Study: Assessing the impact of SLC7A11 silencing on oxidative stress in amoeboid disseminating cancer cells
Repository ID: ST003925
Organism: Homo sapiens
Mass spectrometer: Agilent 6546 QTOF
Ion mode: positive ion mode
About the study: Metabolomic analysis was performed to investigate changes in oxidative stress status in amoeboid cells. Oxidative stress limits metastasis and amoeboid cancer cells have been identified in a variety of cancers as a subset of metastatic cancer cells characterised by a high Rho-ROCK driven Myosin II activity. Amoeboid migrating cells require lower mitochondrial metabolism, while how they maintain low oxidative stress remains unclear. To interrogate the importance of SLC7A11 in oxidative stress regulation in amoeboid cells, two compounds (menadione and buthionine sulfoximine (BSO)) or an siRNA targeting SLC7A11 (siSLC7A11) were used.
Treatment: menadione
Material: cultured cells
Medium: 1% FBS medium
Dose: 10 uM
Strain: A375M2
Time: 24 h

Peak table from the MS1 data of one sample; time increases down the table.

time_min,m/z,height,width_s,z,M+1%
6.86,237.132,1.7e4,14,-,-
6.86,241.153,1.4e4,19,-,-
6.87,162.065,3.2e4,10,1,11
6.87,268.102,2.3e4,10,-,-
6.87,370.102,1.2e4,18,-,-
6.87,102.054,1.2e4,16,-,-
6.87,285.104,1.0e4,19,-,-
6.87,520.010,9.3e3,4,-,-
6.87,332.943,9.0e3,11,-,-
6.87,807.100,6.1e3,5,-,-
6.89,535.984,2.8e4,6,1,18
6.89,360.022,1.9e4,6,-,-
6.89,304.064,1.5e4,5,-,-
6.89,366.038,1.4e4,5,-,-
6.89,212.054,1.4e4,4,-,-
6.89,194.043,1.4e4,5,-,-
6.89,665.122,1.2e4,4,1,28
6.89,557.965,1.1e4,5,-,-
6.89,258.059,1.1e4,5,-,-
6.89,164.081,9.8e3,12,-,-
6.89,542.000,9.7e3,5,-,-
6.89,453.168,9.3e3,5,-,-
6.89,276.069,9.3e3,4,-,-
6.89,711.947,9.1e3,5,-,-
6.89,615.169,8.0e3,5,-,-
6.89,238.117,7.2e3,12,-,-
6.89,284.123,7.2e3,12,-,-
6.89,286.054,7.1e3,5,-,-
6.89,108.055,7.0e3,13,-,-
6.89,435.206,5.8e3,9,-,-
6.89,240.049,5.7e3,4,-,-
6.91,134.026,1.0e4,11,-,-
6.91,631.136,8.4e3,5,1,38
6.91,111.054,7.9e3,13,-,-
6.91,134.070,7.7e3,10,-,-
6.91,503.147,7.7e3,4,-,-
6.91,273.137,7.1e3,13,1,28
6.91,108.080,5.8e3,4,-,-
6.91,148.059,5.7e3,5,-,-
6.92,121.064,3.0e4,5,-,-
6.92,327.077,1.9e4,5,-,-
6.92,105.044,1.7e4,5,-,-
6.92,107.048,1.7e4,6,-,-
6.92,118.064,1.4e4,6,-,-
6.92,103.053,1.3e4,6,-,-
6.92,137.058,1.1e4,6,-,-
6.92,156.980,1.1e4,7,-,-
6.92,395.990,1.0e4,5,-,-
6.92,305.096,8.1e3,5,-,-
6.92,117.056,6.1e3,5,-,-
6.94,258.106,1.2e4,8,-,-
6.94,288.074,6.0e3,4,-,-
6.94,428.094,5.9e3,5,-,-
6.96,304.107,1.1e4,21,1,19
6.96,132.108,7.7e3,22,-,-
6.96,330.033,7.7e3,10,-,-
6.97,346.010,3.5e4,17,1,13
6.97,529.993,7.9e3,10,-,-
6.97,470.066,6.6e3,6,-,-
6.97,170.047,6.1e3,14,-,-
6.99,310.073,3.6e4,9,1,16
6.99,343.231,3.2e4,5,1,19
6.99,508.011,2.6e4,9,1,18
6.99,181.105,2.2e4,27,-,-
6.99,587.199,2.2e4,6,1,31
6.99,757.146,2.1e4,6,1,32
6.99,276.093,2.0e4,8,1,21
6.99,182.043,1.7e4,11,-,-
6.99,254.111,1.7e4,11,-,-
6.99,441.163,1.7e4,6,1,23
6.99,492.047,1.5e4,9,1,20
6.99,470.055,1.5e4,8,1,28
6.99,112.111,1.4e4,6,-,-
6.99,779.125,1.1e4,6,1,38
6.99,603.166,1.1e4,6,-,-
6.99,683.974,1.1e4,9,1,30
6.99,249.053,1.0e4,9,-,-
6.99,136.038,9.6e3,24,-,-
6.99,266.079,9.4e3,6,-,-
6.99,250.101,9.3e3,9,-,-
6.99,152.031,8.9e3,6,-,-
6.99,705.955,8.4e3,10,-,-
6.99,301.142,8.1e3,12,-,-
6.99,795.092,7.8e3,6,-,-
6.99,852.300,7.8e3,4,-,-
6.99,763.162,7.6e3,6,-,-
6.99,328.268,7.5e3,8,-,-
6.99,108.043,7.3e3,27,-,-
6.99,244.127,6.9e3,12,-,-
6.99,668.011,6.8e3,11,-,-
6.99,472.045,6.6e3,9,-,-
7.01,277.077,3.6e4,13,1,17
7.01,661.994,1.6e4,9,1,17
7.01,216.053,1.2e4,12,-,-
7.01,523.979,1.0e4,10,-,-
7.01,124.036,9.3e3,7,-,-
7.01,198.086,7.2e3,4,-,-
7.01,609.182,7.1e3,6,-,-
7.01,314.180,6.9e3,15,-,-
7.01,801.106,6.7e3,6,-,-
7.01,151.047,6.5e3,10,-,-
7.01,955.086,5.7e3,7,-,-
7.02,213.085,1.4e4,12,-,-
7.02,554.173,9.2e3,6,-,-
7.02,514.028,7.3e3,11,-,-
7.02,730.135,6.3e3,5,-,-
7.04,155.117,1.6e4,11,-,-
7.04,355.231,1.3e4,6,-,-
7.04,259.090,1.2e4,13,-,-
7.04,367.992,8.9e3,18,-,-
7.04,129.138,8.1e3,13,-,-
7.06,252.169,3.1e4,5,1,13
7.06,361.182,3.0e4,7,1,17
7.06,316.111,2.9e4,8,-,-
7.06,169.132,1.0e4,9,-,-
7.06,297.226,8.4e3,4,-,-
7.06,266.185,7.5e3,4,-,-
7.06,152.055,6.4e3,14,-,-
7.07,193.096,3.6e4,9,-,-
7.07,250.091,3.3e4,6,1,17
7.07,298.095,3.1e4,6,1,19
7.07,162.065,2.9e4,6,-,-
7.07,124.075,1.6e4,11,-,-
7.07,113.070,1.2e4,17,-,-
7.07,200.119,1.0e4,6,-,-
7.07,257.054,9.7e3,7,-,-
7.07,134.044,9.0e3,8,-,-
7.07,453.279,6.0e3,7,-,-
7.09,239.101,2.1e4,11,1,18
7.09,160.059,1.2e4,8,-,-
7.09,119.034,1.0e4,5,-,-
7.09,229.116,6.1e3,15,-,-
7.11,204.038,1.9e4,8,-,-
7.11,214.926,1.1e4,16,-,-
7.11,182.056,8.4e3,8,-,-
7.11,374.903,8.1e3,12,-,-
7.12,109.004,1.7e4,9,-,-
7.12,323.130,1.0e4,10,-,-
7.12,366.076,1.0e4,7,-,-
7.12,375.198,8.8e3,5,-,-
7.12,179.080,5.9e3,6,-,-
7.14,311.151,2.2e4,11,1,18
7.14,377.123,1.1e4,6,-,-
7.14,317.118,1.1e4,21,-,-
7.14,672.930,6.9e3,13,-,-
7.16,481.002,1.9e4,11,1,17
7.16,280.089,1.7e4,5,1,19
7.16,269.108,1.3e4,25,-,-
7.16,678.946,8.0e3,10,-,-
7.16,465.031,7.2e3,10,-,-
7.16,502.985,6.9e3,19,-,-
7.16,283.067,6.9e3,11,-,-
7.16,917.033,5.9e3,7,-,-
7.17,326.130,3.5e4,8,1,19
7.17,634.983,2.0e4,9,1,18
7.17,703.125,1.6e4,7,-,-
7.17,304.148,1.4e4,10,-,-
7.17,443.043,1.4e4,20,-,-
7.17,527.162,1.2e4,7,1,25
7.17,656.963,1.1e4,10,-,-
7.17,370.126,1.1e4,12,-,-
7.17,496.967,8.9e3,20,-,-
7.17,371.226,8.7e3,7,-,-
7.17,725.101,8.7e3,8,-,-
7.17,246.125,7.6e3,13,-,-
7.17,741.071,7.5e3,7,-,-
7.17,549.144,7.2e3,7,-,-
7.17,511.193,7.2e3,5,-,-
7.17,483.136,7.1e3,9,-,-
7.17,183.120,6.5e3,18,-,-
7.19,157.096,3.7e4,19,1,11
7.19,239.032,2.2e4,20,-,-
7.19,439.111,1.9e4,7,1,26
7.19,249.082,1.4e4,34,-,-
7.19,396.894,9.9e3,68,-,-
7.19,771.265,9.3e3,6,1,40
7.19,184.115,8.8e3,16,-,-
7.19,418.878,8.0e3,20,-,-
7.19,423.133,7.4e3,7,1,44
7.21,313.221,3.1e4,8,1,20
7.21,269.055,2.6e4,20,-,-
7.21,139.085,2.3e4,16,-,-
7.21,753.097,7.7e3,13,-,-
7.21,327.128,7.7e3,14,-,-
7.22,305.132,2.1e4,13,1,20
7.22,338.094,2.0e4,5,-,-
7.22,182.043,1.8e4,19,-,-
7.22,153.065,1.4e4,25,-,-
7.22,539.182,1.0e4,8,-,-
7.22,259.127,8.8e3,14,-,-
7.24,555.157,2.4e4,12,1,27
7.24,731.119,2.0e4,12,1,29
7.24,174.075,1.1e4,9,-,-
7.24,511.131,9.2e3,8,-,-
7.24,101.070,8.5e3,22,-,-
7.24,143.088,7.2e3,18,-,-
7.24,124.086,7.0e3,19,-,-
7.24,170.091,6.1e3,5,-,-
7.24,539.192,6.0e3,7,-,-
7.24,799.261,5.8e3,8,-,-
